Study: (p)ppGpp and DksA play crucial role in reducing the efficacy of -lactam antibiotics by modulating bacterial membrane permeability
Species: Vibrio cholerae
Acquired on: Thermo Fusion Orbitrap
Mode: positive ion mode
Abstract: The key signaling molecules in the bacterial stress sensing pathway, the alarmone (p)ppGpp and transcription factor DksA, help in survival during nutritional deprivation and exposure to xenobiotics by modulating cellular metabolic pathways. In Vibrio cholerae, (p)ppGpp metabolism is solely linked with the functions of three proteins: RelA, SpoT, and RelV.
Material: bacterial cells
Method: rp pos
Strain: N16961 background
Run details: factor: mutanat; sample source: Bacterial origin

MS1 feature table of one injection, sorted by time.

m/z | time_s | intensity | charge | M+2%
243.1956 | 341 | 4.3e3 | - | -
103.0061 | 341 | 3.9e3 | - | -
122.0894 | 341 | 3.7e3 | - | -
464.1305 | 341 | 3.2e3 | - | -
193.1223 | 341 | 3.2e3 | - | -
242.2195 | 341 | 3.2e3 | - | -
171.0628 | 343 | 1.6e4 | - | -
205.0859 | 343 | 1.2e4 | - | -
256.2352 | 343 | 9.2e3 | - | -
88.9911 | 343 | 5.4e3 | - | -
520.1393 | 343 | 5.2e3 | - | -
227.1643 | 343 | 4.7e3 | - | -
115.0385 | 343 | 4.1e3 | - | -
164.1363 | 343 | 3.6e3 | - | -
115.0755 | 345 | 2.6e4 | - | -
253.2527 | 345 | 6.4e3 | - | -
165.1275 | 345 | 5.1e3 | - | -
279.2724 | 345 | 5.0e3 | - | -
149.0962 | 345 | 4.3e3 | - | -
139.0503 | 345 | 3.9e3 | - | -
139.1393 | 345 | 3.7e3 | - | -
428.3818 | 345 | 3.2e3 | - | -
213.2213 | 345 | 3.1e3 | - | -
162.9914 | 346 | 3.2e4 | - | -
792.0809 | 346 | 1.9e4 | - | -
238.0790 | 346 | 5.9e3 | - | -
306.2429 | 346 | 5.5e3 | - | -
594.1584 | 346 | 4.7e3 | - | -
598.1803 | 346 | 4.6e3 | - | -
150.0059 | 346 | 4.4e3 | - | -
185.0808 | 348 | 1.3e4 | - | -
300.1987 | 348 | 1.0e4 | - | -
343.1985 | 348 | 5.8e3 | - | -
195.1226 | 348 | 5.2e3 | - | -
165.9255 | 348 | 4.5e3 | - | -
116.0166 | 348 | 4.4e3 | - | -
206.0668 | 348 | 3.7e3 | - | -
289.2375 | 348 | 3.5e3 | - | -
300.1919 | 350 | 2.2e4 | - | -
493.2328 | 350 | 2.1e4 | - | -
504.2666 | 350 | 1.7e4 | - | -
172.1414 | 350 | 4.6e3 | - | -
237.1853 | 350 | 4.2e3 | - | -
225.1478 | 350 | 3.4e3 | - | -
159.9692 | 350 | 3.4e3 | - | -
102.0915 | 352 | 2.5e4 | - | -
284.9286 | 352 | 5.3e3 | - | -
137.0598 | 352 | 4.6e3 | - | -
355.2822 | 352 | 4.3e3 | - | -
195.0992 | 352 | 4.1e3 | - | -
199.0950 | 352 | 3.9e3 | - | -
215.0663 | 352 | 3.5e3 | - | -
595.1551 | 352 | 3.4e3 | - | -
162.9914 | 354 | 2.9e4 | - | -
222.1570 | 354 | 2.8e4 | - | -
128.0707 | 354 | 6.8e3 | - | -
217.1069 | 354 | 6.0e3 | - | -
185.0057 | 354 | 5.7e3 | - | -
235.1905 | 354 | 4.4e3 | - | -
81.0530 | 354 | 4.2e3 | - | -
299.2469 | 354 | 4.0e3 | - | -
130.1591 | 355 | 1.3e4 | - | -
141.0547 | 355 | 3.1e3 | - | -
223.0957 | 355 | 3.0e3 | - | -
175.0965 | 355 | 2.7e3 | - | -
185.0808 | 357 | 3.3e4 | - | -
226.1591 | 357 | 5.4e3 | - | -
280.0968 | 357 | 4.7e3 | - | -
251.2370 | 357 | 4.0e3 | - | -
83.0493 | 357 | 3.4e3 | - | -
224.0669 | 357 | 3.3e3 | - | -
255.1956 | 359 | 3.8e3 | - | -
209.1153 | 359 | 2.7e3 | - | -
207.0628 | 361 | 3.3e4 | - | -
159.1129 | 361 | 4.4e3 | - | -
122.0894 | 361 | 4.1e3 | - | -
305.2517 | 361 | 3.2e3 | - | -
449.2065 | 362 | 2.6e4 | - | -
261.1445 | 362 | 2.2e4 | - | -
117.1023 | 362 | 4.9e3 | - | -
70.9806 | 362 | 4.5e3 | - | -
345.1951 | 362 | 4.0e3 | - | -
321.3195 | 362 | 3.9e3 | - | -
112.0758 | 362 | 3.5e3 | - | -
213.0007 | 362 | 2.8e3 | - | -
787.1678 | 364 | 2.8e4 | - | -
316.2232 | 364 | 2.4e4 | - | -
439.1017 | 364 | 1.4e4 | - | -
830.1288 | 364 | 6.5e3 | - | -
341.2665 | 364 | 5.6e3 | - | -
150.0059 | 364 | 4.9e3 | - | -
313.1987 | 364 | 4.8e3 | - | -
250.2013 | 364 | 4.7e3 | - | -
279.2724 | 364 | 3.2e3 | - | -
243.1339 | 366 | 1.1e4 | - | -
149.9974 | 366 | 7.4e3 | - | -
168.0080 | 366 | 4.8e3 | - | -
149.0962 | 366 | 4.8e3 | - | -
118.0945 | 366 | 4.6e3 | - | -
239.0890 | 366 | 4.6e3 | - | -
115.0380 | 366 | 3.6e3 | - | -
335.8806 | 366 | 3.6e3 | - | -
219.2108 | 366 | 3.0e3 | - | -
159.9823 | 368 | 4.1e3 | - | -
225.1098 | 368 | 4.1e3 | - | -
86.1047 | 368 | 3.3e3 | - | -
167.1066 | 370 | 1.3e4 | - | -
372.3191 | 370 | 6.7e3 | - | -
195.1228 | 370 | 6.1e3 | - | -
167.0680 | 370 | 5.7e3 | - | -
171.1015 | 370 | 5.2e3 | - | -
125.1326 | 370 | 5.0e3 | - | -
76.0395 | 370 | 5.0e3 | - | -
143.9969 | 370 | 4.4e3 | - | -
178.0355 | 370 | 3.9e3 | - | -
193.0288 | 370 | 3.4e3 | - | -
300.7005 | 371 | 6.1e3 | - | -
242.2196 | 371 | 4.3e3 | - | -
299.2470 | 371 | 4.1e3 | - | -
281.0513 | 371 | 3.1e3 | - | -
165.0909 | 373 | 1.6e4 | - | -
226.1050 | 373 | 7.3e3 | - | -
299.1264 | 373 | 5.9e3 | - | -
608.6691 | 373 | 4.5e3 | - | -
236.2090 | 373 | 4.1e3 | - | -
93.0128 | 373 | 3.8e3 | - | -
293.2881 | 373 | 3.2e3 | - | -
221.1900 | 375 | 1.3e4 | - | -
404.1268 | 375 | 1.2e4 | - | -
205.0859 | 375 | 1.2e4 | - | -
629.8394 | 375 | 1.0e4 | - | -
356.0695 | 375 | 4.7e3 | - | -
373.0379 | 377 | 1.4e4 | - | -
138.0550 | 377 | 1.4e4 | - | -
183.0992 | 377 | 1.0e4 | - | -
390.1114 | 377 | 5.0e3 | - | -
189.0158 | 377 | 4.6e3 | - | -
153.0528 | 377 | 4.2e3 | - | -
730.2430 | 377 | 4.1e3 | - | -
142.9492 | 377 | 3.9e3 | - | -
332.2797 | 377 | 3.7e3 | - | -
142.1672 | 377 | 3.5e3 | - | -
117.0547 | 377 | 3.2e3 | - | -
417.2339 | 378 | 1.5e4 | - | -
333.3000 | 378 | 1.3e4 | - | -
209.1900 | 378 | 8.9e3 | - | -
506.2644 | 378 | 5.9e3 | - | -
235.2462 | 378 | 4.6e3 | - | -
292.2201 | 378 | 3.8e3 | - | -
167.1066 | 380 | 1.3e4 | - | -
137.0586 | 380 | 6.3e3 | - | -
271.1709 | 380 | 5.9e3 | - | -
253.2527 | 380 | 4.4e3 | - | -
299.1984 | 380 | 4.0e3 | - | -
146.0812 | 382 | 5.5e3 | - | -
145.0860 | 382 | 3.3e3 | - | -
416.2280 | 384 | 2.0e4 | - | -
217.1071 | 384 | 8.1e3 | - | -
151.0753 | 384 | 6.3e3 | - | -
211.1330 | 384 | 4.3e3 | - | -
165.9255 | 384 | 4.1e3 | - | -
179.1046 | 384 | 3.9e3 | - | -
144.1101 | 384 | 3.3e3 | - | -
305.2517 | 384 | 3.2e3 | - | -
161.0122 | 385 | 9.5e3 | - | -
241.2049 | 385 | 7.3e3 | - | -
115.0388 | 385 | 5.0e3 | - | -
131.0704 | 385 | 4.6e3 | - | -
223.0948 | 385 | 3.9e3 | - | -
128.1152 | 385 | 3.6e3 | - | -
418.0513 | 387 | 1.9e4 | - | -
834.0913 | 387 | 1.0e4 | - | -
284.2949 | 387 | 8.6e3 | - | -
155.0703 | 387 | 7.4e3 | - | -
118.0945 | 387 | 5.2e3 | - | -
243.2319 | 387 | 4.9e3 | - | -
126.0551 | 387 | 4.9e3 | - | -
220.1778 | 387 | 4.7e3 | - | -
196.0029 | 387 | 4.2e3 | - | -
175.1108 | 387 | 4.0e3 | - | -
298.0861 | 387 | 3.7e3 | - | -
164.9790 | 387 | 3.4e3 | - | -
284.2666 | 389 | 8.9e3 | - | -
163.1482 | 389 | 5.9e3 | - | -
278.1845 | 389 | 5.5e3 | - | -
244.8861 | 389 | 5.1e3 | - | -
153.0071 | 389 | 4.9e3 | - | -
115.0383 | 389 | 4.3e3 | - | -
149.9611 | 389 | 4.0e3 | - | -
186.1570 | 389 | 4.0e3 | - | -
392.2877 | 389 | 3.9e3 | - | -
273.2425 | 391 | 1.3e4 | - | -
137.0596 | 391 | 5.2e3 | - | -
104.0788 | 391 | 4.7e3 | - | -
143.9969 | 391 | 4.5e3 | - | -
139.0503 | 391 | 4.5e3 | - | -
209.1152 | 391 | 3.5e3 | - | -
428.3819 | 391 | 3.4e3 | - | -
225.1470 | 391 | 3.0e3 | - | -
142.0350 | 391 | 2.9e3 | - | -
